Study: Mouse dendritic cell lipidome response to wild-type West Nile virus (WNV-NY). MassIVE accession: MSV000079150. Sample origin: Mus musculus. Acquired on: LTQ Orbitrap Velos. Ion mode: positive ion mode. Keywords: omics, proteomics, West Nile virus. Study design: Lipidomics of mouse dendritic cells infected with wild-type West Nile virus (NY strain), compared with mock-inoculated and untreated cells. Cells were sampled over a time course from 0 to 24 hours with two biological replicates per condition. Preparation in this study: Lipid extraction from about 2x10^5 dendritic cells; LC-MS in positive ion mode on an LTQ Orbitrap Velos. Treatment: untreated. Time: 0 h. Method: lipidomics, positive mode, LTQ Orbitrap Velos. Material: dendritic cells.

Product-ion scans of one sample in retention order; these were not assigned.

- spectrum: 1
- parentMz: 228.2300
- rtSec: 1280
│ m/z │ Relative │
│ 210.1312 │ 100 │
│ 166.1479 │ 47 │
│ 88.1044 │ 29 │
│ 102.1256 │ 25 │
│ 192.2140 │ 16 │
│ 134.0876 │ 15 │
│ 133.1517 │ 12 │
│ 211.1732 │ 9 │
│ 172.1972 │ 9 │
│ 121.0661 │ 8 │
│ 100.1159 │ 8 │
│ 158.1563 │ 7 │
│ 116.1184 │ 7 │
│ 209.0887 │ 6 │
│ 140.0047 │ 6 │
│ 99.0323 │ 5 │
│ 90.1097 │ 5 │
│ 83.0752 │ 4 │
│ 182.1547 │ 4 │
│ 170.0884 │ 3 │
│ 124.1236 │ 3 │
│ 186.2291 │ 3 │
│ 174.1595 │ 3 │
│ 147.9168 │ 3 │
│ 156.1211 │ 2 │
│ 154.0666 │ 2 │
│ 224.0609 │ 2 │
│ 93.0594 │ 2 │

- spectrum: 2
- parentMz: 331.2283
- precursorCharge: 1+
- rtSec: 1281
│ m/z │ Relative │
│ 313.1670 │ 100 │
│ 271.1648 │ 40 │
│ 314.2101 │ 32 │
│ 252.9135 │ 26 │
│ 301.2201 │ 23 │
│ 275.1806 │ 18 │
│ 303.3265 │ 17 │
│ 190.9130 │ 13 │
│ 295.3140 │ 13 │
│ 299.1998 │ 11 │
│ 289.0862 │ 11 │
│ 205.0654 │ 10 │
│ 219.0786 │ 10 │
│ 269.1657 │ 9 │
│ 203.1785 │ 9 │
│ 177.0726 │ 9 │
│ 108.1072 │ 7 │
│ 254.9796 │ 7 │
│ 261.0628 │ 6 │
│ 293.1666 │ 6 │
│ 185.0775 │ 6 │
│ 329.0580 │ 5 │
│ 270.2536 │ 5 │
│ 285.3016 │ 5 │
│ 175.0153 │ 5 │
│ 149.0322 │ 5 │
│ 273.2075 │ 5 │
│ 287.3115 │ 4 │

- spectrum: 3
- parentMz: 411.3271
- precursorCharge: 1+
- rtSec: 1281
│ m/z │ Relative │
│ 273.1151 │ 100 │
│ 393.2498 │ 55 │
│ 217.0199 │ 54 │
│ 255.1040 │ 45 │
│ 109.1032 │ 44 │
│ 321.2457 │ 41 │
│ 327.0793 │ 33 │
│ 121.0296 │ 31 │
│ 396.2998 │ 27 │
│ 369.1270 │ 24 │
│ 121.1035 │ 24 │
│ 95.0865 │ 21 │
│ 267.1599 │ 20 │
│ 379.1854 │ 19 │
│ 365.2543 │ 19 │
│ 355.2626 │ 19 │
│ 181.0262 │ 18 │
│ 324.2516 │ 16 │
│ 200.7982 │ 15 │
│ 194.0023 │ 15 │
│ 214.0605 │ 15 │
│ 205.2527 │ 15 │
│ 149.1352 │ 14 │
│ 91.0561 │ 14 │
│ 268.2719 │ 14 │
│ 318.0799 │ 14 │
│ 302.1704 │ 13 │
│ 281.7755 │ 13 │

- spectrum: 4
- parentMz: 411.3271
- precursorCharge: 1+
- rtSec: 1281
│ m/z │ Relative │
│ 393.2905 │ 100 │
│ 273.1015 │ 18 │
│ 339.3664 │ 17 │
│ 355.2319 │ 17 │
│ 365.2865 │ 14 │
│ 394.3340 │ 11 │
│ 351.3373 │ 11 │
│ 375.2418 │ 9 │
│ 321.2787 │ 9 │
│ 369.3018 │ 9 │
│ 217.1073 │ 9 │
│ 323.1749 │ 8 │
│ 383.4221 │ 8 │
│ 324.2805 │ 7 │
│ 341.1633 │ 6 │
│ 287.2257 │ 5 │
│ 367.3123 │ 5 │
│ 309.2159 │ 5 │
│ 337.2334 │ 4 │
│ 223.2077 │ 4 │
│ 205.2080 │ 4 │
│ 396.4163 │ 4 │
│ 241.2418 │ 4 │
│ 295.2339 │ 4 │
│ 255.1687 │ 4 │
│ 313.2602 │ 3 │
│ 402.9049 │ 3 │
│ 327.2882 │ 3 │

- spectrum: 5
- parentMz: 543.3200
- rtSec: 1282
│ m/z │ Relative │
│ 219.1766 │ 100 │
│ 487.1671 │ 33 │
│ 179.1085 │ 23 │
│ 314.1822 │ 13 │
│ 332.1931 │ 12 │
│ 280.9980 │ 10 │
│ 163.1134 │ 10 │
│ 285.1767 │ 5 │
│ 267.1657 │ 2 │
│ 315.1849 │ 2 │
│ 393.1839 │ 2 │
│ 333.1957 │ 2 │

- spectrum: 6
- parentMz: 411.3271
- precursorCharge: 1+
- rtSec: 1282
│ m/z │ Relative │
│ 393.2725 │ 100 │
│ 355.2249 │ 23 │
│ 273.1358 │ 18 │
│ 351.2744 │ 17 │
│ 321.3491 │ 16 │
│ 365.3598 │ 16 │
│ 339.2448 │ 15 │
│ 369.1424 │ 12 │
│ 394.3227 │ 12 │
│ 375.3655 │ 10 │
│ 337.1968 │ 8 │
│ 383.3764 │ 8 │
│ 217.0824 │ 7 │
│ 324.3245 │ 6 │
│ 379.3872 │ 5 │
│ 255.1660 │ 5 │
│ 353.2430 │ 5 │
│ 367.3310 │ 5 │
│ 402.0602 │ 4 │
│ 261.1934 │ 4 │
│ 297.1754 │ 4 │
│ 239.2617 │ 4 │
│ 231.2437 │ 4 │
│ 295.3011 │ 4 │
│ 299.3041 │ 3 │
│ 396.3929 │ 3 │
│ 179.2271 │ 3 │
│ 287.0931 │ 3 │

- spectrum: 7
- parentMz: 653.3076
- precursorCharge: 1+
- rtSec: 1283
│ m/z │ Relative │
│ 597.2706 │ 100 │
│ 635.3032 │ 58 │
│ 581.2775 │ 12 │
│ 579.2270 │ 11 │
│ 541.1967 │ 4 │
│ 369.2592 │ 4 │
│ 636.2418 │ 2 │
│ 598.3164 │ 2 │

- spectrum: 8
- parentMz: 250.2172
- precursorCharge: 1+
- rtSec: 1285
│ m/z │ Relative │
│ 232.1489 │ 100 │
│ 138.1141 │ 28 │
│ 233.1143 │ 25 │
│ 157.1169 │ 23 │
│ 204.0721 │ 18 │
│ 170.1135 │ 17 │
│ 156.0397 │ 17 │
│ 208.1805 │ 15 │
│ 176.0493 │ 15 │
│ 217.9910 │ 14 │
│ 193.1787 │ 9 │
│ 161.1975 │ 9 │
│ 194.1006 │ 9 │
│ 230.8757 │ 7 │
│ 235.1882 │ 6 │
│ 145.1389 │ 4 │
│ 120.1476 │ 3 │

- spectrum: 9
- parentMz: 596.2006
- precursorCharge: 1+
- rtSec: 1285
│ m/z │ Relative │
│ 108.0457 │ 100 │
│ 195.0437 │ 50 │
│ 285.1785 │ 45 │
│ 117.0113 │ 40 │
│ 566.1588 │ 36 │
│ 455.1416 │ 35 │
│ 449.2901 │ 34 │
│ 234.8036 │ 29 │
│ 557.6897 │ 27 │
│ 226.0320 │ 26 │
│ 131.0159 │ 26 │
│ 440.4955 │ 26 │
│ 114.0405 │ 25 │
│ 233.2823 │ 25 │
│ 542.1709 │ 24 │
│ 366.1465 │ 24 │
│ 121.0290 │ 24 │
│ 145.9718 │ 24 │
│ 332.1752 │ 24 │
│ 268.7313 │ 23 │
│ 133.8680 │ 22 │

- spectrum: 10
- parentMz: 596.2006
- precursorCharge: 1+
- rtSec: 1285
│ m/z │ Relative │
│ 579.1467 │ 100 │
│ 577.6055 │ 4 │
│ 540.2378 │ 4 │
│ 369.2581 │ 3 │
│ 368.1489 │ 3 │
│ 580.0738 │ 2 │
│ 449.3407 │ 2 │
│ 566.3148 │ 2 │

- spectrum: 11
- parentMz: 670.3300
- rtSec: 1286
│ m/z │ Relative │
│ 653.3064 │ 100 │
│ 597.2443 │ 78 │
│ 579.2318 │ 63 │
│ 635.2971 │ 58 │
│ 441.9915 │ 33 │
│ 581.2509 │ 26 │
│ 555.3921 │ 12 │
│ 525.1897 │ 8 │
│ 523.1686 │ 7 │
│ 541.1821 │ 6 │
│ 309.2820 │ 4 │
│ 283.1685 │ 3 │
│ 203.9073 │ 3 │
│ 619.7620 │ 3 │
│ 325.8991 │ 3 │
│ 543.7361 │ 3 │
│ 290.1281 │ 3 │
│ 496.3742 │ 3 │
│ 170.8258 │ 3 │
│ 261.2222 │ 3 │
│ 274.0219 │ 3 │
│ 472.1063 │ 2 │
│ 215.8827 │ 2 │
│ 537.3019 │ 2 │
│ 464.2332 │ 2 │
│ 518.3023 │ 2 │

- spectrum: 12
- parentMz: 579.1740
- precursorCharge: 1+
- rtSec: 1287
│ m/z │ Relative │
│ 117.0113 │ 100 │
│ 523.1177 │ 24 │
│ 359.0844 │ 20 │
│ 415.1478 │ 15 │
│ 579.1753 │ 14 │
│ 393.0904 │ 7 │
│ 493.0997 │ 7 │
│ 337.0271 │ 6 │
│ 391.0142 │ 5 │
│ 377.0955 │ 4 │
│ 467.0471 │ 4 │
│ 147.0223 │ 3 │
│ 194.1171 │ 3 │
│ 145.1026 │ 3 │
│ 226.9889 │ 2 │

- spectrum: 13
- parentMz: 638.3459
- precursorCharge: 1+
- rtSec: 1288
│ m/z │ Relative │
│ 582.2519 │ 100 │
│ 526.1888 │ 26 │
│ 581.2493 │ 15 │
│ 393.0909 │ 8 │
│ 525.1854 │ 8 │
│ 394.0948 │ 7 │
│ 337.0260 │ 4 │

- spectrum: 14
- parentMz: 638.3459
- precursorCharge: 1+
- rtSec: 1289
│ m/z │ Relative │
│ 582.2538 │ 100 │
│ 621.3279 │ 31 │
│ 581.2774 │ 17 │
│ 620.6194 │ 4 │
│ 526.1707 │ 4 │
│ 583.2568 │ 2 │

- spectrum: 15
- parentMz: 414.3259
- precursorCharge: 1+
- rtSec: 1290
│ m/z │ Relative │
│ 288.2281 │ 100 │
│ 287.2245 │ 48 │
│ 342.2756 │ 47 │
│ 270.2168 │ 38 │
│ 324.2648 │ 31 │
│ 269.2143 │ 17 │
│ 223.2082 │ 13 │
│ 224.2109 │ 10 │
│ 252.2055 │ 10 │
│ 341.2737 │ 9 │
│ 302.1443 │ 8 │
│ 205.1974 │ 7 │
│ 121.0652 │ 7 │
│ 206.2002 │ 7 │
│ 271.1568 │ 6 │
│ 396.3260 │ 6 │
│ 109.1022 │ 6 │
│ 122.1059 │ 5 │
│ 228.2326 │ 5 │
│ 323.2650 │ 4 │
│ 284.7386 │ 4 │
│ 251.2022 │ 4 │
│ 313.2118 │ 4 │
│ 149.0704 │ 4 │
│ 234.2011 │ 4 │
│ 165.7985 │ 4 │
│ 179.8984 │ 3 │
│ 193.0219 │ 3 │

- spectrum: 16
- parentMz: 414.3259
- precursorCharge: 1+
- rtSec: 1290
│ m/z │ Relative │
│ 397.2748 │ 100 │
│ 342.2657 │ 63 │
│ 396.3541 │ 45 │
│ 341.3003 │ 13 │
│ 324.2319 │ 6 │
│ 270.1791 │ 3 │
│ 271.1383 │ 3 │

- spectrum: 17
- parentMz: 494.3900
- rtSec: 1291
│ m/z │ Relative │
│ 285.1767 │ 100 │
│ 494.3936 │ 47 │
│ 267.1660 │ 38 │
│ 303.1876 │ 17 │
│ 284.1933 │ 2 │

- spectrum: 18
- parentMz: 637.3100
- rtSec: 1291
│ m/z │ Relative │
│ 581.2495 │ 100 │
│ 637.3131 │ 39 │
│ 525.1857 │ 19 │
│ 393.0908 │ 6 │

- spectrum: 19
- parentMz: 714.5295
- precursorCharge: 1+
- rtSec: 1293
│ m/z │ Relative │
│ 375.1761 │ 100 │
│ 431.2390 │ 55 │
│ 228.2344 │ 11 │
│ 487.2975 │ 10 │
│ 319.1113 │ 7 │
│ 283.1654 │ 4 │
│ 144.0381 │ 3 │
│ 145.0745 │ 3 │
│ 149.0517 │ 2 │
│ 454.4146 │ 2 │
│ 120.8885 │ 2 │
│ 398.1013 │ 2 │
│ 245.1478 │ 2 │
│ 345.4231 │ 2 │
│ 643.5027 │ 2 │

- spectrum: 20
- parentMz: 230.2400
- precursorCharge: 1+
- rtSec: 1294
│ m/z │ Relative │
│ 88.0750 │ 100 │
│ 102.0722 │ 77 │
│ 103.1413 │ 45 │
│ 89.0788 │ 33 │
│ 116.1266 │ 27 │
│ 100.0799 │ 16 │
│ 159.1685 │ 12 │
│ 145.1666 │ 11 │
│ 173.1729 │ 10 │
│ 130.1111 │ 9 │
│ 144.1408 │ 9 │
│ 192.2002 │ 6 │
│ 227.1859 │ 6 │
│ 212.2348 │ 6 │
│ 158.1269 │ 5 │
│ 150.1318 │ 5 │
│ 112.1118 │ 4 │
│ 187.0862 │ 4 │
│ 81.0968 │ 3 │
│ 172.2031 │ 3 │
│ 128.0264 │ 3 │
│ 98.0847 │ 3 │
│ 97.1253 │ 2 │
│ 164.2049 │ 2 │
│ 101.1308 │ 2 │

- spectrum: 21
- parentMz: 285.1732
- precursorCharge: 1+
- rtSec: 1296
│ m/z │ Relative │
│ 153.0052 │ 100 │
│ 171.0160 │ 79 │
│ 137.0101 │ 37 │
│ 219.0893 │ 24 │
│ 237.1001 │ 23 │
│ 155.0208 │ 20 │
│ 221.1050 │ 13 │
│ 121.0150 │ 6 │
│ 203.0941 │ 4 │
│ 285.1723 │ 2 │

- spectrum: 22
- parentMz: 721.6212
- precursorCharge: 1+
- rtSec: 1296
│ m/z │ Relative │
│ 494.3933 │ 100 │
│ 285.1766 │ 30 │
│ 267.1659 │ 12 │
│ 303.1875 │ 5 │

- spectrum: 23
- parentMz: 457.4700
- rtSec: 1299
│ m/z │ Relative │
│ 229.2244 │ 100 │
│ 230.2168 │ 62 │
│ 228.2324 │ 49 │
│ 439.3552 │ 24 │
│ 411.4217 │ 6 │
│ 440.3822 │ 6 │
│ 421.3410 │ 5 │
│ 343.9653 │ 4 │
│ 369.2742 │ 4 │
│ 413.3210 │ 4 │
│ 383.2749 │ 3 │
│ 429.3075 │ 3 │

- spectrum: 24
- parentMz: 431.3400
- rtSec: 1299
│ m/z │ Relative │
│ 375.1758 │ 100 │
│ 319.1127 │ 27 │
│ 431.3420 │ 12 │
│ 225.0465 │ 10 │
│ 98.9853 │ 7 │
│ 171.1512 │ 5 │
│ 161.0739 │ 4 │
│ 154.1241 │ 4 │
│ 228.2348 │ 3 │
│ 95.0268 │ 3 │
│ 225.0704 │ 3 │
│ 210.9527 │ 2 │
│ 181.1249 │ 2 │
│ 414.3384 │ 2 │
│ 208.9551 │ 2 │
│ 361.0308 │ 2 │

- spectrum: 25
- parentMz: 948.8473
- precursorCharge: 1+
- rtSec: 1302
│ m/z │ Relative │
│ 931.7261 │ 100 │
│ 930.7280 │ 25 │
│ 721.3070 │ 17 │
│ 275.0830 │ 11 │
│ 720.4434 │ 9 │
│ 233.2686 │ 8 │
│ 892.5839 │ 7 │
│ 581.2701 │ 7 │
│ 507.5573 │ 7 │
│ 901.6713 │ 6 │
│ 521.2915 │ 6 │
│ 913.7260 │ 6 │
│ 216.9963 │ 6 │
│ 913.0706 │ 5 │
│ 668.4287 │ 5 │
│ 639.5508 │ 5 │
│ 267.2299 │ 5 │
│ 333.2948 │ 5 │
│ 309.2003 │ 4 │
│ 922.2006 │ 4 │
│ 657.6494 │ 4 │
│ 291.3442 │ 4 │
│ 891.6879 │ 4 │
│ 406.9524 │ 4 │
│ 367.4197 │ 4 │
│ 271.2215 │ 4 │
│ 551.4259 │ 3 │
│ 874.4779 │ 3 │

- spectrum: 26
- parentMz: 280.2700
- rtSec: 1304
│ m/z │ Relative │
│ 280.2669 │ 100 │
│ 263.2402 │ 45 │
│ 245.2293 │ 30 │
│ 109.1023 │ 6 │
│ 95.0865 │ 5 │
│ 123.1182 │ 5 │
│ 114.0925 │ 4 │
│ 149.1340 │ 4 │
│ 165.1653 │ 4 │
│ 128.1083 │ 4 │
│ 221.2286 │ 4 │
│ 179.1814 │ 4 │
│ 142.1242 │ 3 │
│ 163.1497 │ 3 │
│ 151.1497 │ 3 │
│ 135.1181 │ 3 │
│ 161.1341 │ 3 │
│ 137.1339 │ 3 │
│ 184.1715 │ 3 │
│ 156.1399 │ 3 │
│ 121.1024 │ 3 │
│ 170.1555 │ 3 │
│ 133.1027 │ 3 │
│ 175.1499 │ 3 │
│ 147.1183 │ 2 │
│ 97.1022 │ 2 │
│ 198.1872 │ 2 │
│ 100.0768 │ 2 │

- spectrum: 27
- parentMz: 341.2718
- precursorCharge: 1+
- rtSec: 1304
│ m/z │ Relative │
│ 287.2246 │ 100 │
│ 341.2727 │ 63 │
│ 269.2138 │ 39 │
│ 223.2078 │ 24 │
│ 205.1970 │ 19 │
│ 323.2618 │ 16 │
│ 251.2032 │ 14 │
│ 109.1024 │ 11 │
│ 139.1131 │ 9 │
│ 135.1182 │ 9 │
│ 95.0866 │ 8 │
│ 313.3245 │ 7 │
│ 123.1180 │ 7 │
│ 153.1289 │ 7 │
│ 125.0975 │ 7 │
│ 149.1340 │ 7 │
│ 299.1685 │ 6 │
│ 121.1024 │ 6 │
│ 167.1448 │ 6 │
│ 212.1663 │ 6 │
│ 215.1814 │ 6 │
│ 97.1023 │ 5 │
│ 143.1081 │ 5 │
│ 241.2186 │ 4 │
│ 323.1685 │ 4 │
│ 233.1924 │ 4 │
│ 127.1130 │ 4 │
│ 111.0816 │ 4 │

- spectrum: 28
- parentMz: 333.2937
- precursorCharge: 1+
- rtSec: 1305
│ m/z │ Relative │
│ 333.2983 │ 100 │
│ 315.2461 │ 20 │
│ 316.3383 │ 14 │
│ 240.2702 │ 8 │
│ 297.1973 │ 6 │
│ 317.2749 │ 5 │
│ 241.1665 │ 4 │
│ 263.1854 │ 4 │
│ 287.2945 │ 3 │
│ 273.2717 │ 3 │
│ 255.1344 │ 2 │
│ 212.1859 │ 2 │
│ 275.3235 │ 2 │
│ 277.1550 │ 2 │
│ 191.1889 │ 2 │
│ 119.0462 │ 2 │
│ 151.1875 │ 2 │
│ 187.1324 │ 1 │
│ 205.0665 │ 1 │
│ 135.1322 │ 1 │
│ 181.1931 │ 1 │
│ 235.2844 │ 1 │
│ 292.2151 │ 1 │
│ 291.2900 │ 1 │
│ 149.1185 │ 1 │
│ 305.3015 │ 1 │
│ 243.1244 │ 1 │
│ 279.2702 │ 1 │

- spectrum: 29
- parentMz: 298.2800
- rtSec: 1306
│ m/z │ Relative │
│ 280.2665 │ 100 │
│ 263.2397 │ 98 │
│ 245.2290 │ 57 │
│ 298.2779 │ 35 │
│ 281.2507 │ 16 │
│ 109.1024 │ 15 │
│ 97.1023 │ 14 │
│ 95.0866 │ 14 │
│ 123.1181 │ 13 │
│ 165.1655 │ 11 │
│ 253.2555 │ 10 │
│ 179.1813 │ 10 │
│ 111.1181 │ 8 │
│ 149.1340 │ 8 │
│ 141.1288 │ 8 │
│ 137.1339 │ 7 │
│ 121.1025 │ 7 │
│ 163.1498 │ 7 │
│ 151.1497 │ 7 │
│ 175.1499 │ 7 │
│ 133.1026 │ 6 │
│ 161.1342 │ 6 │
│ 147.1185 │ 6 │
│ 135.1184 │ 6 │
│ 179.1448 │ 6 │
│ 165.1293 │ 5 │
│ 125.1337 │ 5 │
│ 142.1240 │ 5 │

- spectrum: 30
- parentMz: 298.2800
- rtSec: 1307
│ m/z │ Relative │
│ 280.2609 │ 100 │
│ 281.2513 │ 27 │
│ 263.2597 │ 23 │
│ 245.2212 │ 6 │
